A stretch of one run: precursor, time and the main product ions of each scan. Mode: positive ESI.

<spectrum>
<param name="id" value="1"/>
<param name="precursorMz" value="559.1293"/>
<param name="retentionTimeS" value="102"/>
<m_z>180.963 220.913 224.881 359.200 385.030 400.995 423.181 430.138 499.325 557.366 559.130</m_z>
<int>4 3 3 4 4 3 3 3 6 12 100</int>
</spectrum>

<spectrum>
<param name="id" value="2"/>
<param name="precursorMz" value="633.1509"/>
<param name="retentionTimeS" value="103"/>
<m_z>396.320 622.025 633.149</m_z>
<int>4 4 100</int>
</spectrum>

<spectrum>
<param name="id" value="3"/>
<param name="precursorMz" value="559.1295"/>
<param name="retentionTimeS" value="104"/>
<m_z>403.900 499.321 557.362 559.129</m_z>
<int>3 5 12 100</int>
</spectrum>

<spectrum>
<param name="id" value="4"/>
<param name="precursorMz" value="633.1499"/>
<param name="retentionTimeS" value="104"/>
<m_z>158.936 206.905 303.434 633.150</m_z>
<int>4 4 4 100</int>
</spectrum>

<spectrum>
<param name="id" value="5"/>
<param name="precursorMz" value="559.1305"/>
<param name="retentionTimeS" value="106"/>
<m_z>84.925 170.933 391.219 441.123 540.006 559.130</m_z>
<int>4 5 4 5 4 100</int>
</spectrum>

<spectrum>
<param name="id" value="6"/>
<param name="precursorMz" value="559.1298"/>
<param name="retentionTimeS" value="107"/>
<m_z>232.917 303.075 328.922 559.130</m_z>
<int>3 4 4 100</int>
</spectrum>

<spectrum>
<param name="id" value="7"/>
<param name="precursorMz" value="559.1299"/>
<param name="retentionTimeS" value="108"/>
<m_z>90.944 136.947 225.090 441.134 556.030 559.131</m_z>
<int>5 5 5 5 5 100</int>
</spectrum>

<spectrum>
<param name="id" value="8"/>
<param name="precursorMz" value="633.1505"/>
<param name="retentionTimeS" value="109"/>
<m_z>423.360 480.814 504.933 607.810 622.036 633.149</m_z>
<int>5 7 5 5 5 100</int>
</spectrum>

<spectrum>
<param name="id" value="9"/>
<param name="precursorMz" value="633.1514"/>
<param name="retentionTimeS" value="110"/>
<m_z>331.207 460.816 622.032 631.174 633.151</m_z>
<int>4 4 8 5 100</int>
</spectrum>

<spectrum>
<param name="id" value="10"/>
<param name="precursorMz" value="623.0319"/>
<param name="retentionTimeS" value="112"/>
<m_z>289.929 331.944 351.951 393.963 413.971 415.965 455.982 457.976 475.990 477.986 540.004 541.006 558.016 623.032</m_z>
<int>5 11 7 19 12 11 15 5 21 34 89 10 28 100</int>
</spectrum>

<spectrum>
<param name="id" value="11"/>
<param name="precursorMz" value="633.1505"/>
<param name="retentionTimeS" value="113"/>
<m_z>275.043 525.908 633.155</m_z>
<int>4 4 100</int>
</spectrum>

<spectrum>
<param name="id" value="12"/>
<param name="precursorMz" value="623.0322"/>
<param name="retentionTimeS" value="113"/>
<m_z>289.931 331.943 351.950 393.963 413.970 415.966 455.982 457.977 475.989 477.985 540.004 541.006 558.015 623.032</m_z>
<int>5 10 8 18 11 10 16 5 20 33 87 10 28 100</int>
</spectrum>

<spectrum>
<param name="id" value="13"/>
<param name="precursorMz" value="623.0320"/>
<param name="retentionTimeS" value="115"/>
<m_z>289.929 331.943 351.950 393.962 413.970 415.966 455.982 457.977 475.989 477.985 540.004 541.007 558.016 623.032</m_z>
<int>7 11 8 20 12 12 19 5 19 34 87 9 29 100</int>
</spectrum>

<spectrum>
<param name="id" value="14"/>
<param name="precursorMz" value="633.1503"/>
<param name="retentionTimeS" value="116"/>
<m_z>180.959 353.119 365.170 416.210 437.840 633.153</m_z>
<int>10 4 4 5 5 100</int>
</spectrum>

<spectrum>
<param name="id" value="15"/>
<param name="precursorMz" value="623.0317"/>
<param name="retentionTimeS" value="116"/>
<m_z>289.930 331.944 351.952 393.963 413.970 415.965 455.982 457.979 475.989 477.985 540.003 541.006 558.014 623.032</m_z>
<int>7 10 8 17 12 12 16 6 18 32 78 8 28 100</int>
</spectrum>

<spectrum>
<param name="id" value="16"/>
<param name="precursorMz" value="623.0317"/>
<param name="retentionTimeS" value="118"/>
<m_z>289.931 331.943 351.951 393.962 413.971 415.966 455.982 457.980 475.989 477.984 540.004 541.005 558.015 623.031</m_z>
<int>6 11 8 20 13 11 20 6 19 34 92 9 30 100</int>
</spectrum>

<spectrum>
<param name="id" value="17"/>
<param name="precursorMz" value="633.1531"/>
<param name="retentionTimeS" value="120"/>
<m_z>443.866 586.226 633.147</m_z>
<int>4 4 100</int>
</spectrum>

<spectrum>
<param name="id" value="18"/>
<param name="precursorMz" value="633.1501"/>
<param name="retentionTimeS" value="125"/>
<m_z>622.034 633.150</m_z>
<int>11 100</int>
</spectrum>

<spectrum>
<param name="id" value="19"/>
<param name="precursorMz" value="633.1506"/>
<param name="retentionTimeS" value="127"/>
<m_z>73.010 172.974 357.058 612.063 622.032 631.179 633.152</m_z>
<int>4 5 6 4 5 7 100</int>
</spectrum>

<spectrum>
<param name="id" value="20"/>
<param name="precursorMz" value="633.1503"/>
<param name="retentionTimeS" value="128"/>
<m_z>81.000 90.944 631.158 633.149</m_z>
<int>5 5 6 100</int>
</spectrum>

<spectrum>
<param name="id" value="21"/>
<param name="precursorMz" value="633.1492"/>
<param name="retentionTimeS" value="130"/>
<m_z>622.042 633.153</m_z>
<int>7 100</int>
</spectrum>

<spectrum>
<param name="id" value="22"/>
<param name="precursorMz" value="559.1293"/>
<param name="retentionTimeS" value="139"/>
<m_z>162.950 220.916 250.923 322.908 386.853 404.895 559.127</m_z>
<int>4 4 4 4 4 4 100</int>
</spectrum>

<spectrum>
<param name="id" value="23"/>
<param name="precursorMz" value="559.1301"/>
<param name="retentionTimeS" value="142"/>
<m_z>162.951 317.882 472.915 481.160 559.128</m_z>
<int>4 3 4 5 100</int>
</spectrum>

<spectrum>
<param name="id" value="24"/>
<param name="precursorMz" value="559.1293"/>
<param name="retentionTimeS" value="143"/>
<m_z>310.917 362.842 401.148 450.933 559.130</m_z>
<int>4 3 3 3 100</int>
</spectrum>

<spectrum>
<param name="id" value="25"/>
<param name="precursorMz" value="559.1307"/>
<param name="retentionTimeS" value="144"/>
<m_z>152.923 162.947 318.894 559.130</m_z>
<int>4 4 4 100</int>
</spectrum>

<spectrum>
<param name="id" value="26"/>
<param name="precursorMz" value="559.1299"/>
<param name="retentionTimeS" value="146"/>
<m_z>158.942 232.922 340.849 538.462 559.131</m_z>
<int>3 4 3 3 100</int>
</spectrum>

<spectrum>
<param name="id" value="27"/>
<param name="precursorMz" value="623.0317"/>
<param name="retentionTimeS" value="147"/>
<m_z>289.931 331.943 351.950 393.963 413.972 415.966 455.983 457.978 475.989 477.985 540.004 541.007 558.015 623.032</m_z>
<int>6 9 6 21 11 11 16 6 17 33 87 9 28 100</int>
</spectrum>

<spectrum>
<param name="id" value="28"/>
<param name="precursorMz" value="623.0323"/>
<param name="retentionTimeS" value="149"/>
<m_z>289.930 331.944 351.951 393.962 413.971 415.967 455.983 457.977 475.990 477.986 540.004 541.006 558.016 623.032</m_z>
<int>5 10 7 17 12 12 15 6 16 29 81 9 28 100</int>
</spectrum>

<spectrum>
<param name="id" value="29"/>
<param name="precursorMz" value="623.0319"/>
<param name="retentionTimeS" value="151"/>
<m_z>289.929 331.942 351.949 393.964 413.969 415.967 455.983 457.977 475.988 477.986 540.004 541.008 558.015 623.031</m_z>
<int>5 10 7 20 11 11 17 6 18 33 82 9 26 100</int>
</spectrum>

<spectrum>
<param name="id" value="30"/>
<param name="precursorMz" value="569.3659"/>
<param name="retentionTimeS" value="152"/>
<m_z>220.938 250.923 262.113 285.088 316.893 343.090 351.182 372.864 497.334 525.332 551.361 552.360 567.345 569.363</m_z>
<int>4 4 4 4 5 4 4 5 4 6 9 5 12 100</int>
</spectrum>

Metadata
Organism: Rivulariaceae (cyanobacteria)
MS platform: maXis
Method: C18 reversed phase LC-MS/MS, maXis Q-TOF, ESI
Study: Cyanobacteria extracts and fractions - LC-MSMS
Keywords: Rivulariaceae, Cyanobacteria
